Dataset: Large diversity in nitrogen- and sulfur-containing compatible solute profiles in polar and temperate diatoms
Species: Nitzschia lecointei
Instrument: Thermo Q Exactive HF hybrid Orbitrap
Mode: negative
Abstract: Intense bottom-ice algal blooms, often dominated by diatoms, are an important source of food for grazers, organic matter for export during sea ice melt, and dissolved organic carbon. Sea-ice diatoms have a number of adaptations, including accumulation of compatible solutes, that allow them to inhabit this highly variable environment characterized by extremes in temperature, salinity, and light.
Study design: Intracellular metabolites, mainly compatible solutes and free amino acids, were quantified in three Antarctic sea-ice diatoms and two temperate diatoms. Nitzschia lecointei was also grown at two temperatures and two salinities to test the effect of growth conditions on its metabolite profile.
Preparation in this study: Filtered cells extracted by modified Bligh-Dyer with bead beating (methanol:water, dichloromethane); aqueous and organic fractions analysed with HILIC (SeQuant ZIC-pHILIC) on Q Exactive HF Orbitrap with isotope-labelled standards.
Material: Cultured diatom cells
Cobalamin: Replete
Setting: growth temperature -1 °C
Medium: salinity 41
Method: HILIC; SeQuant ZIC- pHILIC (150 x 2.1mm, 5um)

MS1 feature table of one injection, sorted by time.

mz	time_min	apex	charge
146.072	17.84	2.0e5	-
139.050	17.84	1.7e5	-
84.008	17.84	1.5e5	-
99.008	17.84	1.5e5	-
272.925	17.84	1.1e5	-
188.954	17.85	1.4e5	-
160.051	17.87	2.0e5	-
110.043	17.87	1.8e5	-
216.089	17.87	1.7e5	-
94.004	17.87	1.6e5	-
157.015	17.88	6.6e5	-
117.018	17.88	1.2e5	-
280.906	17.88	9.0e4	-
172.976	17.90	2.1e5	-
228.089	17.90	1.3e5	-
89.023	17.90	1.1e5	-
162.959	17.90	8.8e4	-
119.024	17.92	2.5e5	-
133.040	17.92	2.1e5	-
114.935	17.92	1.4e5	-
141.018	17.92	1.4e5	-
94.029	17.93	1.7e5	-
96.056	17.93	1.7e5	-
190.974	17.97	1.5e5	-
95.979	17.97	1.1e5	-
227.446	17.98	1.6e5	-
110.024	17.98	1.5e5	-
184.062	17.98	1.2e5	-
133.059	17.98	1.1e5	-
114.055	18.00	1.5e5	-
60.957	18.01	3.6e5	-
61.005	18.01	2.6e5	-
213.074	18.01	2.1e5	-
98.035	18.01	1.4e5	-
60.979	18.03	2.6e5	-
115.003	18.03	8.8e4	-
69.008	18.04	1.6e5	-
61.004	18.06	3.0e5	-
61.004	18.06	2.9e5	-
76.003	18.06	2.0e5	-
72.992	18.06	1.7e5	-
111.008	18.06	1.3e5	-
120.019	18.06	1.3e5	-
112.039	18.06	1.2e5	-
123.019	18.06	1.1e5	-
138.030	18.08	1.4e5	-
139.050	18.08	1.4e5	-
246.930	18.09	1.4e5	-
89.023	18.09	1.2e5	-
60.869	18.14	5.7e5	-
60.979	18.14	3.0e5	-
145.097	18.16	5.1e5	-
149.046	18.16	4.0e5	-
177.078	18.16	3.5e5	-
93.033	18.16	2.8e5	-
164.046	18.16	2.3e5	-
216.089	18.16	2.0e5	-
96.056	18.16	1.6e5	-
134.981	18.16	1.3e5	-
165.077	18.16	7.7e4	-
206.163	18.17	1.1e5	-
215.074	18.19	2.7e5	-
91.021	18.19	9.4e4	-
61.008	18.21	1.7e5	-
60.974	18.22	1.7e5	-
113.023	18.25	1.3e5	-
120.019	18.28	1.2e5	-
228.070	18.28	1.1e5	-
115.003	18.28	9.0e4	-
118.040	18.30	7.4e5	-
130.040	18.30	7.1e5	-
157.051	18.30	6.8e5	-
171.067	18.30	6.2e5	-
60.869	18.30	5.6e5	-
159.067	18.30	5.4e5	-
90.009	18.30	5.3e5	-
107.043	18.30	4.9e5	-
93.008	18.30	3.7e5	-
119.024	18.30	3.5e5	-
144.056	18.30	3.2e5	-
173.046	18.30	2.5e5	-
172.062	18.30	2.4e5	-
135.055	18.30	2.4e5	-
190.073	18.30	2.3e5	-
89.013	18.30	2.3e5	-
146.035	18.30	2.2e5	-
184.062	18.30	1.6e5	-
119.060	18.30	1.5e5	-
135.030	18.30	1.3e5	-
95.979	18.30	1.0e5	-
123.901	18.30	9.3e4	-
214.081	18.33	2.3e5	-
202.073	18.33	2.0e5	-
108.056	18.33	1.6e5	-
127.050	18.33	1.3e5	-
179.057	18.33	1.1e5	-
125.035	18.35	3.2e5	-
138.066	18.35	2.9e5	-
146.072	18.35	2.4e5	-
116.024	18.35	2.3e5	-
210.078	18.35	1.5e5	-
133.984	18.35	1.3e5	-
175.062	18.36	4.4e5	-
140.046	18.36	2.6e5	-
160.051	18.36	2.4e5	-
115.039	18.36	1.7e5	-
337.907	18.36	1.7e5	-
150.030	18.36	1.5e5	-
108.039	18.36	1.2e5	-
60.957	18.38	2.4e5	-
227.450	18.38	1.9e5	-
64.000	18.40	1.4e5	-
98.955	18.41	1.4e5	-
116.933	18.41	1.0e5	-
165.078	18.43	1.4e5	-
110.024	18.43	1.0e5	-
190.974	18.44	1.3e5	-
85.028	18.44	1.1e5	-
96.056	18.49	1.7e5	-
171.012	18.49	1.1e5	-
165.040	18.49	8.9e4	-
112.985	18.49	8.3e4	-
61.027	18.51	2.9e5	-
60.980	18.52	2.6e5	-
117.018	18.52	2.1e5	-
72.992	18.52	1.9e5	-
134.981	18.52	1.1e5	-
102.055	18.52	1.0e5	-
108.056	18.52	1.0e5	-
101.060	18.52	1.0e5	-
82.029	18.54	6.1e5	-
66.009	18.55	6.8e5	-
65.997	18.55	4.1e5	-
214.080	18.55	2.4e5	-
164.046	18.55	1.8e5	-
84.019	18.55	1.4e5	-
138.030	18.55	1.3e5	-
104.024	18.55	1.2e5	-
141.001	18.57	1.8e5	-
72.008	18.57	1.5e5	-
114.055	18.57	1.4e5	-
111.008	18.57	1.3e5	-
228.070	18.57	1.1e5	-
157.012	18.58	1.1e5	-
88.003	18.60	1.3e5	-
190.975	18.60	8.7e4	-
186.078	18.63	3.7e5	-
337.907	18.63	1.5e5	-
124.051	18.64	4.5e5	-
150.030	18.64	1.5e5	-
165.019	18.66	1.9e5	-
133.040	18.69	1.3e5	-
60.869	18.71	6.5e5	-
227.451	18.71	1.6e5	-
171.012	18.71	1.5e5	-
61.010	18.71	1.4e5	-
61.027	18.72	3.7e5	-
115.075	18.72	1.6e5	-
89.023	18.72	1.4e5	-
60.967	18.74	6.3e5	-
213.084	18.75	3.3e5	-
114.055	18.75	1.9e5	-
99.008	18.75	1.2e5	-
85.028	18.77	1.1e5	-
174.101	18.78	1.6e5	-
139.050	18.78	1.2e5	-
180.958	18.78	1.1e5	-
60.947	18.80	4.2e5	-
61.036	18.80	3.3e5	-
227.447	18.80	2.0e5	-
87.019	18.80	1.5e5	-
101.060	18.80	1.3e5	-
72.008	18.80	1.2e5	-
64.000	18.81	1.7e5	-
107.037	18.81	1.1e5	-
156.077	18.83	2.4e5	-
173.083	18.83	1.6e5	-
146.035	18.83	1.4e5	-
166.054	18.83	1.1e5	-
271.075	18.84	1.2e5	-
213.074	18.86	2.1e5	-
116.024	18.86	1.5e5	-
135.055	18.87	1.1e5	-
249.970	18.87	1.1e5	-
195.086	18.89	3.2e5	-
235.079	18.89	8.6e4	-
61.002	18.90	5.0e5	-
98.955	18.90	1.2e5	-
253.077	18.92	2.2e5	-
132.085	18.93	1.7e5	-
143.107	18.95	1.2e5	-
141.018	18.95	1.1e5	-
111.008	18.96	1.2e5	-
178.059	18.98	1.9e5	-
60.979	18.99	2.7e5	-
100.039	18.99	1.5e5	-
112.039	18.99	1.3e5	-
196.057	18.99	1.2e5	-
121.051	19.02	6.5e5	-
123.055	19.02	4.9e5	-
